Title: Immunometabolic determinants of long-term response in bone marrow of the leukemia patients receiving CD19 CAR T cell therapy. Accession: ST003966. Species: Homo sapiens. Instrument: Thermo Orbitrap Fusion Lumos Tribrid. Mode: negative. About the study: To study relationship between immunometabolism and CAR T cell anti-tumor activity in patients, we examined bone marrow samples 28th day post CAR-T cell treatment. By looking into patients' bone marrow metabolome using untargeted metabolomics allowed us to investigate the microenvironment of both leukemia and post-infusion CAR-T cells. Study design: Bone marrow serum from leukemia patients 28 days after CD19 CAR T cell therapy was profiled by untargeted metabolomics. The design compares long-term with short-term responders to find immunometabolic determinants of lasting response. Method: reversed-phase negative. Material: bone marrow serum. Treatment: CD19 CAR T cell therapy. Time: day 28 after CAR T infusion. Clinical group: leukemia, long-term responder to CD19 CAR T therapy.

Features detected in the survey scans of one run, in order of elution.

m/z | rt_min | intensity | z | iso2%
309.0422 | 1.81 | 4.6e5 | - | -
264.0718 | 1.81 | 4.1e5 | - | -
200.9824 | 1.81 | 4.0e5 | - | -
279.8906 | 1.81 | 3.6e5 | - | -
353.9664 | 1.81 | 3.3e5 | - | -
249.9034 | 1.81 | 3.2e5 | - | -
406.9626 | 1.81 | 3.2e5 | - | -
153.8687 | 1.81 | 3.1e5 | - | -
415.9574 | 1.81 | 2.8e5 | - | -
299.0160 | 1.81 | 2.7e5 | - | -
489.0028 | 1.81 | 2.6e5 | 1 | -
446.9551 | 1.81 | 2.2e5 | - | -
272.9310 | 1.81 | 2.1e5 | - | -
437.9394 | 1.81 | 2.1e5 | - | -
295.0018 | 1.81 | 2.0e5 | - | -
391.9902 | 1.81 | 1.9e5 | - | -
385.0273 | 1.81 | 1.8e5 | - | -
409.0650 | 1.81 | 1.8e5 | - | -
243.9140 | 1.81 | 1.7e5 | - | -
325.0103 | 1.81 | 1.7e5 | - | -
455.9028 | 1.81 | 1.6e5 | - | -
304.0172 | 1.81 | 1.6e5 | - | -
624.0213 | 1.81 | 1.5e5 | - | -
262.9757 | 1.82 | 5.4e5 | - | -
302.9212 | 1.82 | 5.0e5 | 1 | -
119.0321 | 1.82 | 3.9e5 | - | -
255.9382 | 1.82 | 3.6e5 | - | -
210.9404 | 1.82 | 3.4e5 | - | -
226.9819 | 1.82 | 2.2e5 | - | -
284.9576 | 1.82 | 1.9e5 | - | -
278.9595 | 1.82 | 1.7e5 | - | -
358.9165 | 1.82 | 1.6e5 | - | -
117.0194 | 1.83 | 8.7e5 | - | -
117.9287 | 1.83 | 5.2e5 | - | -
261.0530 | 1.83 | 1.6e5 | - | -
118.0257 | 1.83 | 1.6e5 | - | -
211.0139 | 1.84 | 3.3e5 | - | -
314.0665 | 1.85 | 3.6e5 | 1 | -
284.0254 | 1.87 | 8.1e5 | 1 | 7
289.9821 | 1.87 | 5.6e5 | 1 | 13
216.9094 | 1.87 | 5.5e5 | - | -
194.9276 | 1.87 | 2.8e5 | - | -
173.0092 | 1.87 | 2.6e5 | - | -
326.9718 | 1.87 | 1.8e5 | - | -
357.9694 | 1.87 | 1.5e5 | - | -
162.8392 | 1.88 | 7.6e5 | - | -
219.8455 | 1.91 | 5.8e5 | - | -
259.8162 | 1.91 | 4.5e5 | - | -
238.8908 | 1.91 | 1.6e5 | - | -
160.8422 | 1.92 | 8.0e5 | - | -
164.9476 | 1.92 | 4.0e5 | - | -
157.8631 | 1.92 | 3.9e5 | - | -
127.8703 | 1.92 | 3.1e5 | - | -
272.8802 | 1.92 | 3.1e5 | - | -
161.8500 | 1.92 | 1.6e5 | - | -
163.8470 | 1.92 | 1.5e5 | - | -
209.8338 | 1.93 | 4.4e5 | - | -
196.8852 | 1.93 | 3.8e5 | - | -
154.9188 | 1.93 | 2.8e5 | - | -
179.8413 | 1.93 | 2.2e5 | - | -
278.8366 | 1.93 | 2.0e5 | - | -
176.8979 | 1.93 | 2.0e5 | - | -
178.8937 | 1.93 | 1.9e5 | - | -
247.8390 | 1.93 | 1.9e5 | - | -
177.8449 | 1.93 | 1.6e5 | - | -
202.8975 | 1.93 | 1.6e5 | - | -
241.8826 | 1.93 | 8.4e5 | - | -
309.8702 | 1.93 | 1.5e5 | - | -
221.8425 | 1.94 | 3.9e5 | - | -
265.8509 | 1.95 | 2.2e5 | - | -
217.8656 | 1.96 | 4.7e5 | - | -
186.9295 | 1.96 | 2.2e5 | - | -
227.8945 | 1.96 | 2.0e5 | - | -
215.8685 | 1.97 | 7.0e5 | - | -
125.8732 | 1.97 | 4.4e5 | - | -
164.8362 | 1.97 | 2.6e5 | - | -
159.8602 | 1.98 | 2.4e5 | - | -
115.9208 | 1.99 | 3.4e5 | - | -
160.8928 | 1.99 | 1.6e5 | - | -
119.9076 | 1.99 | 1.5e5 | - | -
156.8950 | 1.99 | 1.5e5 | - | -
130.0510 | 2.00 | 6.8e5 | 1 | -
260.0234 | 2.00 | 6.0e5 | 1 | -
100.9336 | 2.00 | 2.4e5 | - | -
229.9020 | 2.01 | 2.0e5 | - | -
227.9050 | 2.02 | 3.0e5 | - | -
247.9625 | 2.02 | 1.9e5 | - | -
210.9727 | 2.02 | 1.6e5 | - | -
162.8936 | 2.03 | 2.4e5 | - | -
290.9292 | 2.05 | 1.7e5 | - | -
273.9968 | 2.06 | 3.6e5 | 1 | 44
130.0873 | 2.06 | 2.9e5 | - | -
326.9719 | 2.06 | 2.5e5 | - | -
412.0613 | 2.07 | 6.2e5 | 1 | -
258.0263 | 2.07 | 4.6e5 | 1 | -
256.0307 | 2.07 | 4.3e5 | - | -
276.0175 | 2.07 | 4.1e5 | 1 | 22
238.0201 | 2.07 | 3.7e5 | - | -
369.1147 | 2.07 | 3.5e5 | 1 | -
282.0302 | 2.07 | 3.4e5 | - | -
